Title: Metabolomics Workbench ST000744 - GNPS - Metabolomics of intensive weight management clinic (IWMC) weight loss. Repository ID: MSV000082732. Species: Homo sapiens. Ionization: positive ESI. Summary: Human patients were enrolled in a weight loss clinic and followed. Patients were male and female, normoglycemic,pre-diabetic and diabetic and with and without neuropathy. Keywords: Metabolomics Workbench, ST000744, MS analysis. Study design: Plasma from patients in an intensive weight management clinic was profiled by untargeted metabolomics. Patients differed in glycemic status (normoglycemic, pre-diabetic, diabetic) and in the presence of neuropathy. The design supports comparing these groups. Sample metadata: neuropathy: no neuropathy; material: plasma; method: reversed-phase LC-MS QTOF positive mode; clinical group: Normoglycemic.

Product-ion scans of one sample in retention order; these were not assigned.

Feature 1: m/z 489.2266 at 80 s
59.0627: 23 / 105.0724: 1 / 119.0860: 4 / 120.0895: 2 / 135.0826: 2 / 209.1147: 1 / 303.2253: 1 / 321.2414: 2 / 392.3397: 2 / 392.3497: 1 / 415.2136: 2 / 416.2060: 4 / 416.2278: 4 / 418.3751: 3 / 431.1725: 3 / 433.1461: 1 / 435.3196: 1 / 436.3914: 2 / 454.3996: 2 / 472.2773: 12 / 472.3380: 1 / 489.2270: 100

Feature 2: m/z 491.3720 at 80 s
59.0624: 3 / 145.0983: 2 / 166.0635: 2 / 184.0731: 6 / 197.1473: 2 / 213.1708: 2 / 215.1483: 2 / 217.1666: 2 / 223.0488: 4 / 223.0578: 4 / 223.1645: 3 / 237.1853: 4 / 253.1572: 3 / 279.1194: 3 / 319.0486: 4 / 323.2371: 3 / 335.1798: 6 / 341.2488: 3 / 343.2704: 2 / 347.2904: 2 / 359.2694: 2 / 373.2691: 5 / 375.1122: 15 / 375.3241: 8 / 377.2727: 5 / 391.2871: 6 / 431.1756: 54 / 437.3539: 7 / 455.3518: 3 / 473.3610: 29 / 474.3735: 2 / 491.3708: 100

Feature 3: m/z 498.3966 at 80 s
89.0614: 3 / 133.0847: 9 / 177.1110: 5 / 184.0721: 16 / 185.0770: 6 / 186.0775: 7 / 221.1402: 1 / 239.1478: 1 / 277.2134: 2 / 283.1712: 2 / 295.2299: 2 / 327.2003: 35 / 364.2113: 1 / 372.9751: 1 / 378.1239: 2 / 417.3683: 2 / 427.3548: 5 / 445.3642: 4 / 463.3481: 1 / 463.3802: 6 / 481.3728: 21 / 481.4192: 2 / 496.8128: 2 / 498.3981: 100

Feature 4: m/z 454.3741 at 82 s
85.0996: 1 / 89.0587: 6 / 133.0863: 11 / 177.1077: 4 / 195.1231: 2 / 221.1470: 2 / 243.2287: 3 / 283.1747: 49 / 287.1663: 2 / 383.3343: 1 / 401.3024: 1 / 401.3195: 2 / 413.2644: 2 / 418.3793: 6 / 419.3063: 5 / 436.2947: 2 / 436.3693: 2 / 437.2513: 4 / 437.3445: 38 / 454.3745: 100

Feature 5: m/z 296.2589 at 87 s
121.0284: 3 / 149.0232: 100 / 205.0855: 19 / 279.1597: 18 / 296.2588: 9

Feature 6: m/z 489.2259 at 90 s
59.0628: 12 / 105.0705: 26 / 119.0455: 4 / 119.0839: 7 / 129.0508: 2 / 135.0840: 4 / 137.0551: 2 / 209.1120: 8 / 209.1500: 3 / 211.1223: 3 / 237.1464: 3 / 249.1013: 3 / 249.1131: 6 / 265.1870: 2 / 293.1084: 6 / 301.2114: 3 / 303.2283: 6 / 317.1826: 7 / 321.2357: 8 / 367.1524: 4 / 369.1563: 9 / 369.1783: 6 / 383.1399: 5 / 383.3193: 3 / 387.3104: 4 / 389.2698: 3 / 392.3441: 18 / 416.2249: 9 / 431.1717: 4 / 431.2054: 3 / 436.3806: 5 / 445.3452: 4 / 472.2688: 17 / 472.3445: 6 / 472.3986: 18 / 489.2279: 100

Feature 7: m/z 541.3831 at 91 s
219.1759: 1 / 262.9762: 1 / 301.1418: 1 / 345.2771: 1 / 347.2939: 3 / 363.2925: 1 / 380.2982: 1 / 393.3675: 1 / 437.2128: 4 / 438.2079: 5 / 440.1138: 1 / 469.3928: 1 / 470.4073: 3 / 478.3446: 1 / 481.1776: 1 / 481.2781: 1 / 482.2125: 1 / 487.4005: 2 / 487.4254: 2 / 487.4508: 1 / 488.4167: 2 / 496.3362: 5 / 496.3528: 2 / 497.3307: 2 / 505.4215: 10 / 506.4297: 5 / 521.3979: 1 / 523.4322: 19 / 524.4368: 3 / 541.3875: 100

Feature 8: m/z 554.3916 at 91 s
184.0735: 16 / 478.3302: 8 / 496.3402: 100 / 554.3939: 15

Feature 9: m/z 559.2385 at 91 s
177.1051: 4 / 215.1409: 5 / 223.0549: 6 / 279.1070: 4 / 297.1231: 4 / 335.1713: 5 / 348.3000: 4 / 353.1880: 7 / 372.2374: 5 / 373.2190: 3 / 373.2420: 9 / 374.2307: 9 / 430.0733: 4 / 440.1066: 3 / 486.1463: 15 / 488.4226: 6 / 500.2176: 6 / 500.2404: 8 / 506.4254: 6 / 506.4502: 3 / 518.3269: 6 / 524.4378: 23 / 528.3000: 3 / 541.4300: 4 / 542.2069: 100 / 542.4345: 20 / 542.4586: 4 / 559.2316: 18

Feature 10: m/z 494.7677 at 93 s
131.0839: 9 / 184.0758: 48 / 317.2421: 7 / 434.3850: 24 / 435.1664: 16 / 435.2017: 16 / 436.1857: 33 / 440.3786: 41 / 441.3477: 16 / 441.3754: 37 / 458.3696: 100 / 459.3512: 83 / 476.3694: 68 / 477.2490: 17 / 477.3590: 55 / 477.3987: 26 / 478.2315: 9 / 478.3396: 9

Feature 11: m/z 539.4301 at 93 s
223.1714: 3 / 343.2618: 4 / 361.2773: 4 / 375.3608: 5 / 379.2790: 5 / 391.3576: 13 / 393.3746: 4 / 405.3759: 4 / 457.4077: 3 / 467.3810: 5 / 485.3959: 10 / 486.4032: 4 / 503.4070: 35 / 504.4059: 4 / 521.4159: 100 / 522.4203: 9 / 522.4434: 3 / 539.4326: 51

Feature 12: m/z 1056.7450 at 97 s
459.2471: 5 / 518.3221: 100 / 1056.7444: 71

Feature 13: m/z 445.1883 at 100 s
57.0717: 1 / 59.0621: 1 / 147.1159: 2 / 159.0795: 1 / 193.0442: 1 / 205.0422: 2 / 215.1431: 2 / 223.0523: 11 / 241.0598: 1 / 241.1881: 1 / 243.1741: 1 / 257.0279: 2 / 265.2099: 1 / 271.2064: 3 / 279.1117: 6 / 297.1192: 2 / 333.0636: 7 / 335.1779: 4 / 389.1291: 26 / 409.3093: 1 / 410.3322: 1 / 427.3159: 3 / 427.3441: 1 / 445.1875: 100

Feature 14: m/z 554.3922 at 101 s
184.0727: 12 / 478.3289: 8 / 496.3388: 100 / 554.3920: 15

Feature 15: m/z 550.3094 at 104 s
119.0858: 23 / 133.0651: 5 / 184.0725: 5 / 235.1530: 2 / 237.1631: 15 / 279.1228: 6 / 297.1300: 4 / 309.1349: 7 / 399.2208: 4 / 413.2002: 7 / 533.2909: 74 / 550.3140: 100

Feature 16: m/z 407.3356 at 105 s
59.0601: 3 / 71.0889: 9 / 88.1150: 8 / 89.0608: 17 / 119.0888: 5 / 133.0860: 8 / 149.0252: 35 / 155.0100: 8 / 177.1142: 19 / 224.0612: 5 / 239.1546: 100 / 265.1616: 10 / 265.2122: 3 / 325.2134: 11 / 347.1702: 8 / 347.1890: 27 / 347.2026: 4 / 366.2754: 12 / 371.2884: 8 / 389.2949: 12 / 389.3213: 8 / 389.3414: 12

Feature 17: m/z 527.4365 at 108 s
59.0625: 12 / 88.1110: 1 / 104.1089: 1 / 113.0983: 1 / 133.0799: 1 / 264.1342: 1 / 301.1406: 2 / 327.1984: 2 / 328.2009: 2 / 385.2245: 1 / 424.2567: 1 / 432.3536: 1 / 441.1776: 1 / 446.3980: 1 / 453.2118: 1 / 456.3919: 1 / 468.2916: 10 / 469.3105: 1 / 469.3381: 1 / 474.3708: 2 / 486.3079: 2 / 487.1891: 1 / 491.3143: 3 / 491.3523: 1 / 492.3703: 1 / 509.2674: 2 / 509.3282: 1 / 509.4259: 5 / 510.2396: 1 / 510.3384: 1 / 510.3678: 2 / 510.3970: 2 / 510.4166: 1 / 510.4325: 2 / 522.3580: 2 / 527.4382: 100

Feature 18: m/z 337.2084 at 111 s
59.0631: 100 / 89.0606: 12 / 90.0649: 5 / 133.0856: 4 / 151.0963: 44 / 152.0988: 25 / 156.9760: 4 / 167.0434: 3 / 170.9970: 5 / 201.0591: 4 / 279.0888: 8 / 319.1939: 98 / 319.2701: 4 / 320.2836: 35 / 337.2126: 71

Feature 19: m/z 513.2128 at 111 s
184.0698: 4 / 442.3723: 3 / 457.1518: 100 / 460.3856: 4 / 478.3991: 5 / 496.4077: 10 / 513.2136: 46

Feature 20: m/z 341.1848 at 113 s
118.9455: 2 / 152.0676: 3 / 215.0267: 3 / 220.9804: 2 / 229.0417: 3 / 245.2171: 2 / 247.0572: 3 / 281.1687: 4 / 281.2531: 3 / 323.1880: 6 / 324.2148: 3 / 341.1860: 100

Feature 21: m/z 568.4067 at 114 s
184.0729: 12 / 492.3443: 6 / 510.3557: 100 / 568.4095: 16

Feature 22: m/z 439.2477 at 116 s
135.0801: 3 / 267.2884: 6 / 319.1941: 100 / 320.1957: 4 / 337.2086: 3 / 379.2196: 21 / 439.2467: 30

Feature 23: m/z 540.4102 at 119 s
104.1009: 3 / 229.1960: 3 / 345.2714: 4 / 347.2867: 6 / 459.3994: 5 / 469.4004: 12 / 473.2617: 3 / 482.3610: 100 / 487.4097: 32 / 505.4229: 66 / 522.4004: 3 / 523.4388: 43 / 532.3382: 4

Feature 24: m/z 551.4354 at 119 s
59.0630: 11 / 104.1101: 4 / 105.1111: 3 / 119.0842: 16 / 120.0901: 5 / 121.0963: 4 / 133.0647: 6 / 236.1520: 3 / 238.1641: 6 / 263.1212: 5 / 400.1989: 6 / 491.2388: 21 / 492.2423: 34 / 532.3505: 8 / 533.2247: 6 / 533.2856: 4 / 533.4431: 8 / 534.2872: 100 / 551.4405: 52

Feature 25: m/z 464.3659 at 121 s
107.0842: 5 / 119.0854: 5 / 135.0760: 4 / 135.1120: 3 / 149.0945: 3 / 161.0974: 9 / 163.1444: 4 / 175.0133: 10 / 175.1484: 3 / 187.1469: 3 / 205.1624: 7 / 207.0246: 3 / 223.1683: 31 / 231.0799: 12 / 287.2029: 7 / 292.2989: 3 / 313.2313: 4 / 337.2473: 6 / 341.0173: 4 / 343.0343: 3 / 345.2743: 4 / 391.1679: 16 / 393.3073: 4 / 401.3433: 20 / 411.3212: 19 / 411.3464: 8 / 429.3333: 40 / 431.0862: 3 / 446.2874: 7 / 447.1928: 6 / 447.2296: 51 / 447.3498: 100 / 464.3716: 47

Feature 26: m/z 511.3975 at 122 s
86.0974: 4 / 104.1073: 22 / 105.1108: 7 / 124.9997: 5 / 184.0735: 100 / 185.0759: 32 / 328.2917: 7 / 455.1354: 14 / 493.3488: 65 / 509.7328: 5

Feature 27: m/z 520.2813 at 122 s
184.0734: 4 / 313.1212: 16 / 447.1942: 32 / 503.2558: 100 / 520.2883: 12

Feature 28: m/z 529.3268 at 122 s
59.0616: 2 / 89.0627: 2 / 90.0634: 2 / 104.1063: 6 / 133.0857: 3 / 134.0888: 3 / 135.0904: 3 / 177.1143: 2 / 327.1930: 3 / 327.2100: 2 / 328.2072: 7 / 329.2092: 19 / 330.2085: 7 / 330.2369: 1 / 445.2132: 2 / 470.2660: 3 / 470.2915: 2 / 473.1234: 2 / 488.3180: 2 / 489.2276: 1 / 492.2793: 1 / 492.3560: 6 / 492.3763: 1 / 493.3195: 3 / 493.3791: 1 / 494.3813: 2 / 494.4165: 1 / 499.7756: 1 / 499.8021: 3 / 511.4013: 1 / 511.4332: 2 / 512.1739: 1 / 512.2192: 4 / 512.4088: 7 / 512.4380: 4 / 529.3280: 100

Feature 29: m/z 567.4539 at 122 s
59.0624: 23 / 102.1271: 1 / 319.1958: 3 / 377.3317: 2 / 405.3528: 2 / 441.1810: 2 / 447.2935: 2 / 463.1579: 2 / 466.1898: 2 / 496.4075: 2 / 507.2524: 2 / 507.3414: 6 / 507.3560: 1 / 508.3656: 1 / 509.3872: 11 / 514.4380: 5 / 526.2481: 9 / 531.4277: 2 / 532.4091: 1 / 532.4296: 1 / 532.4517: 6 / 549.4517: 13 / 549.4688: 3 / 550.4469: 8 / 565.4946: 1 / 567.4576: 100

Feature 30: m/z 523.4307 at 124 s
59.0616: 7 / 87.0970: 1 / 104.1078: 7 / 105.1117: 2 / 125.0018: 1 / 184.0728: 21 / 185.0742: 4 / 207.1686: 1 / 279.2405: 4 / 340.2809: 1 / 347.3003: 2 / 449.2152: 1 / 450.1777: 3 / 450.2284: 2 / 451.3967: 3 / 469.4072: 13 / 477.1876: 2 / 487.4037: 8 / 505.3387: 6 / 505.3589: 8 / 505.4365: 26 / 506.2601: 3 / 506.2890: 2 / 506.4447: 2 / 521.7944: 1 / 523.4339: 100

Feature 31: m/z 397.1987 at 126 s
107.0854: 2 / 119.0848: 43 / 129.0551: 2 / 133.0669: 3 / 135.0822: 3 / 199.1084: 2 / 263.1276: 15 / 296.2017: 3 / 379.3141: 2 / 380.3339: 3 / 397.1978: 100

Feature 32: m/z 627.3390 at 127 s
97.0764: 31 / 139.1240: 4 / 294.2211: 1 / 349.2946: 1 / 512.4326: 1 / 531.2761: 3 / 569.3775: 2 / 574.4998: 1 / 592.4662: 3 / 609.4726: 6 / 610.2379: 2 / 610.4292: 2 / 627.3407: 100

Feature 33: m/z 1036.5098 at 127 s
119.0860: 3 / 397.1996: 7 / 411.1806: 3 / 531.2746: 100 / 548.3000: 49 / 1036.5125: 45

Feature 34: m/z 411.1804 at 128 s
59.0643: 5 / 105.0681: 3 / 133.0648: 52 / 159.1138: 3 / 177.1101: 4 / 243.1043: 5 / 261.0963: 7 / 277.1132: 4 / 296.1756: 13 / 304.6938: 3 / 310.1602: 5 / 351.1581: 2 / 351.1912: 4 / 351.2212: 7 / 351.2660: 3 / 361.2894: 2 / 370.2118: 2 / 375.3177: 7 / 393.3404: 6 / 393.3549: 2 / 402.8061: 3 / 411.1774: 100

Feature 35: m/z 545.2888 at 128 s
59.0626: 6 / 485.2715: 3 / 485.3163: 4 / 486.2508: 1 / 486.2809: 13 / 487.2461: 15 / 509.2847: 7 / 510.3555: 3 / 527.4122: 3 / 528.3644: 1 / 545.2897: 100

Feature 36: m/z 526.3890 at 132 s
184.0732: 64 / 185.0754: 25 / 186.0776: 19 / 327.2016: 12 / 453.1198: 11 / 508.3647: 12 / 509.1835: 100 / 509.4084: 7

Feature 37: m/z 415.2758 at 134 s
119.0855: 4 / 295.1945: 100 / 313.2048: 5 / 355.2150: 25 / 415.2796: 32

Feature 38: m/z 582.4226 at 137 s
184.0733: 10 / 506.3625: 7 / 524.3708: 100 / 582.4235: 17

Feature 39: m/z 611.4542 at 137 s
184.0726: 10 / 277.2191: 3 / 278.2214: 5 / 279.2287: 16 / 280.2341: 21 / 294.2421: 6 / 295.1932: 78 / 297.2453: 6 / 313.1945: 4 / 355.2186: 7 / 389.3463: 3 / 390.3543: 5 / 392.3683: 4 / 403.3556: 5 / 404.3677: 13 / 422.3463: 4 / 433.3584: 3 / 462.3716: 4 / 506.3763: 6 / 524.3718: 73 / 540.4360: 6 / 540.4665: 5 / 551.4359: 97 / 553.2852: 3 / 558.4609: 30 / 576.4736: 100 / 593.4515: 4 / 593.4802: 6 / 594.4835: 74 / 594.5208: 5

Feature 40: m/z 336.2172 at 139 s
150.0210: 6 / 295.1956: 100 / 301.1528: 3
